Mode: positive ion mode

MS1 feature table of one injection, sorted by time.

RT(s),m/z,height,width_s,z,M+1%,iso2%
569,100.015,7.1e0,6,-,-,-
570,114.974,1.0e1,5,-,-,-
571,186.965,4.3e1,5,-,-,-
571,128.956,4.9e1,27,-,-,-
572,112.520,1.2e1,22,-,-,-
572,141.961,5.0e1,15,-,-,-
572,113.015,1.0e1,7,-,-,-
573,184.992,1.7e1,5,-,-,-
573,241.888,1.6e1,9,-,-,-
573,101.074,7.1e0,8,-,-,-
574,182.978,1.7e1,8,-,-,-
575,115.968,2.3e1,19,-,-,-
576,186.962,4.5e1,3,-,-,-
576,113.020,1.0e1,5,-,-,-
577,275.207,1.4e1,5,-,-,-
578,111.985,2.2e1,5,-,-,-
578,158.004,1.5e1,7,-,-,-
580,158.008,1.9e1,7,-,-,-
580,111.522,2.0e1,16,-,-,-
580,182.982,1.5e1,4,-,-,-
581,169.981,1.6e1,9,-,-,-
581,171.995,1.2e1,12,-,-,-
581,186.962,5.0e1,17,-,-,-
583,139.994,2.7e1,5,-,-,-
583,275.896,1.1e1,4,-,-,-
584,117.966,8.9e0,10,-,-,-
585,113.018,1.2e1,7,-,-,-
587,112.959,1.3e1,12,-,-,-
587,114.980,9.1e0,5,-,-,-
587,145.967,7.0e0,4,-,-,-
587,128.955,4.7e1,20,1,7,-
587,139.988,2.3e1,5,-,-,-
588,183.085,3.5e1,16,-,-,-
588,112.521,1.5e1,2,-,-,-
588,113.023,1.0e1,4,-,-,-
589,258.905,9.1e0,3,-,-,-
590,141.962,4.9e1,15,-,-,-
590,243.889,7.1e0,5,-,-,-
591,184.987,2.5e1,13,1,16,-
591,241.883,1.4e1,6,-,-,-
